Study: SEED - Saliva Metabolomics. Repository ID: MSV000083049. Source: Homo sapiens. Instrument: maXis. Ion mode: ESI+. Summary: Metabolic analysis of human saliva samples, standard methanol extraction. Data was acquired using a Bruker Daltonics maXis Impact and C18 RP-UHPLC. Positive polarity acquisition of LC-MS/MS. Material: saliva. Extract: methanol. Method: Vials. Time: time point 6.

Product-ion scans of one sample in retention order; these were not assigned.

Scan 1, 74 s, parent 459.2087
strong (>30%): 127.0869 155.0817
medium (5-30%): 70.0654 128.0900 156.0853 244.1302 266.1118 353.1418 382.1690 395.1658 405.1852 410.1664 430.6980 431.1985 451.1938
weak (<5%): 147.0768 252.1339 406.1851

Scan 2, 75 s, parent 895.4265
strong (>30%): 895.4271
medium (5-30%): 155.0826 244.1305 380.1922 565.2713 634.2933 635.2814 652.3055 653.3104 741.3516
weak (<5%): 127.0874 331.1612 437.2127 548.2491 566.2770 742.3589 877.4114 878.4093

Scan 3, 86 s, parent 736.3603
strong (>30%): 736.3596
medium (5-30%): 110.0716 197.1047 214.1308 241.0825 257.1263 258.1094 266.1239 412.1956 585.2969 599.2962 607.8092 608.3130 644.0065 663.3262 663.8289 727.8508 728.3525

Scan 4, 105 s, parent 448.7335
strong (>30%): 127.0870 155.0825
medium (5-30%): 70.0651 126.0547 128.0907 147.0761 195.1152 244.1318 252.1358 291.1390 323.1678 371.6940 388.2007 389.1808 402.2141 420.2242 421.2229 448.7348

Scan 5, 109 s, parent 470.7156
strong (>30%): 470.7161
medium (5-30%): 84.0813 126.0542 127.0865 155.0799 177.1016 244.1084 266.1157 288.0955 335.1491 335.6563 410.1736 416.1892 434.2104 440.2253 448.2006 456.7152 467.7077

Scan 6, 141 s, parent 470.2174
strong (>30%): 127.0868 155.0817
medium (5-30%): 70.0650 126.0539 128.0907 156.0847 195.1126 244.1281 252.1350 344.6562 400.1584 400.1902 417.1857 445.1868 445.2084 463.1913
weak (<5%): 296.1277 393.1801

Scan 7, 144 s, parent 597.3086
strong (>30%): 127.0861 136.0751 155.0810 292.1282
medium (5-30%): 70.0649 126.0547 156.0824 181.0965 195.1120 252.1333 293.1130 349.1851 374.6942 423.2203 423.7209 471.7466 520.2715 520.7733

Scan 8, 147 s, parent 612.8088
strong (>30%): 127.0858 155.0806 213.1220 466.2729 612.8082
medium (5-30%): 70.0646 128.0883 226.1174 252.1319 254.1597 269.1592 380.1880 467.2759 535.7728 536.2747 584.2983 584.8000 605.2749

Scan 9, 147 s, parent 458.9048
strong (>30%): 70.0644 84.0437 126.0540 127.0859 129.1013 155.0806 170.0914 171.0755 198.0858 245.1117 283.1744
medium (5-30%): 98.0593 101.0699 186.1230 195.1118 244.1277 254.1593 439.2452

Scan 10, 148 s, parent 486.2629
strong (>30%): 127.0854 155.0801 244.1271 283.1738 380.2251
medium (5-30%): 70.0644 98.0592 126.0538 129.1010 147.0752 156.0831 167.1166 186.1222 195.1112 252.1319 312.1760 381.2285 477.2762

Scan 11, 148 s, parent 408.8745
strong (>30%): 70.0644 110.0703 115.0856 127.0855 185.1014 213.1217 226.1166 254.1590
medium (5-30%): 84.0437 101.0701 155.0801 167.0908 195.1112 198.1220 237.1326 252.1066 335.1433 369.2206

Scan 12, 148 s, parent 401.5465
strong (>30%): 70.0644 115.0854 127.0853 185.1015 195.1111 203.1011 254.1587
medium (5-30%): 112.0861 113.0696 126.0542 143.0805 155.0802 167.1165 194.1269 226.1170 237.1320 282.1526 398.2038

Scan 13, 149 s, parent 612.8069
strong (>30%): 127.0854 155.0802 213.1218 466.2727 612.8064
medium (5-30%): 70.0646 128.0878 226.1169 252.1310 254.1591 269.1579 380.1884 467.2735 535.7721 536.2749 584.2960 584.7982 605.2726

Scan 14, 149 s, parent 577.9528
strong (>30%): 127.0854 155.0802 226.1168
medium (5-30%): 70.0644 110.0703 126.0538 162.1011 195.1113 198.1221 244.1272 335.1435 341.6816 390.2076 390.7086 438.7331 439.2350 487.2581 487.7592

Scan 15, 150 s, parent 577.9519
strong (>30%): 110.0701 127.0851 155.0798
medium (5-30%): 70.0643 126.0536 162.1010 195.1105 198.1217 226.1161 244.1271 335.1429 341.6811 390.2064 390.7081 438.7317 439.2337 487.2571 487.7588

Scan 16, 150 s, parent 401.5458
strong (>30%): 70.0641 112.0855 115.0855 127.0851 185.1013 195.1106 203.1008 226.1175 254.1579
medium (5-30%): 110.0704 126.0537 129.1007 155.0795 167.1167 194.1258 198.1212 237.1310 398.2014

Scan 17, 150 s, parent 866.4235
strong (>30%): 866.4230
medium (5-30%): 127.0850 155.0802 731.3474 759.3420 760.3456
weak (<5%): 252.1319 380.1882 487.2590 508.2455 582.2916 741.3306 744.8641 761.3490 779.4034 856.3963 857.9128 858.4109

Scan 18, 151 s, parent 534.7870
strong (>30%): 127.0850 155.0795 244.1263 283.1730 380.2241
medium (5-30%): 70.0642 98.0589 126.0534 129.1006 167.1158 195.1103 252.1311 349.1822 360.7002 381.2276 457.7509 477.2747 526.2899

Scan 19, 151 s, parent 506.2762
strong (>30%): 98.0588 126.0533 129.1008 167.1157 195.1103 244.1261 283.1727 312.1750 360.7008 380.2236 409.2248
medium (5-30%): 70.0641 147.0741 186.1217 361.2027 409.7267 457.7508 477.2743

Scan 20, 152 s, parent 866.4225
strong (>30%): 866.4218
medium (5-30%): 127.0854 155.0790 759.3411 760.3401
weak (<5%): 244.1270 252.1315 380.1858 487.2542 508.2419 582.2873 731.3480 741.3251 742.3171 779.4058 856.3923 857.9102 858.4101

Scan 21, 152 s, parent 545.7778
strong (>30%): 127.0849 155.0797
medium (5-30%): 70.0641 126.0524 128.0878 147.0748 156.0825 195.1103 244.1258 252.1310 349.1812 371.6904 420.2159 468.7425 469.2437 545.7773
weak (<5%): 167.1157 517.2694

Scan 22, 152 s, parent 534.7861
strong (>30%): 127.0848 155.0794 244.1260 283.1727 380.2237
medium (5-30%): 70.0641 98.0586 126.0532 129.1003 167.1157 186.1211 195.1102 252.1307 349.1818 381.2266 457.7502 477.2742 526.2899

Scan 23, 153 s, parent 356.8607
strong (>30%): 70.0640 127.0848 129.1004 147.0743 155.0795 186.1211 244.1260 252.1309 349.1816
medium (5-30%): 84.0794 98.0587 126.0534 130.0481 161.0974 167.1157 195.1103 224.1357 283.1725

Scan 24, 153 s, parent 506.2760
strong (>30%): 98.0588 126.0534 129.1003 167.1157 195.1100 244.1259 283.1724 312.1736 360.7002 380.2235 409.2244
medium (5-30%): 70.0637 147.0746 155.0795 186.1212 381.2270 457.7498 477.2754

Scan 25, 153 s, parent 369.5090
strong (>30%): 70.0638 84.0798 110.0697 127.0847 129.1009 155.0793 277.1203 348.1571 354.1571 355.1653
medium (5-30%): 177.0999 251.1043 258.1534 265.1044 291.1202 326.1496 354.6600 355.6627

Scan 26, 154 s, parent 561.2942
strong (>30%): 127.0852 155.0796 213.1210 252.1312 310.1721 349.1823 407.2230
medium (5-30%): 70.0642 126.0535 156.0827 167.1156 195.1108 214.1241 244.1260 311.1754 350.1856 408.2262 561.2935

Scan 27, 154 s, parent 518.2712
strong (>30%): 70.0641 129.1007 155.0797 186.1221 226.1157 244.1261 283.1369 283.1732 380.2239
medium (5-30%): 84.0800 98.0586 126.0533 127.0852 147.0746 195.1111 245.1284 360.1714 381.2265

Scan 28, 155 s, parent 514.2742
strong (>30%): 70.0642 127.0848 129.1007 155.0797 186.1227 226.1159 244.1266 283.1725 380.2234
medium (5-30%): 98.0584 126.0539 147.0755 185.1264 195.1107 245.1295 252.1324 283.1376 436.2502

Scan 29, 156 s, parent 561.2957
strong (>30%): 127.0855 155.0802 213.1216 244.1270 252.1319 310.1729 407.2241
medium (5-30%): 70.0643 126.0537 147.0750 156.0833 167.1165 195.1109 311.1764 337.1482 340.1942 349.1834 408.2269

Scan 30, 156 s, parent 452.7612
strong (>30%): 70.0645 126.0538 129.1012 141.1016 169.0955 183.1480 186.1219 226.1165 244.1267 347.6949 354.2094 451.2604
medium (5-30%): 98.0590 110.0701 147.0744 195.1112 245.1147 299.1672
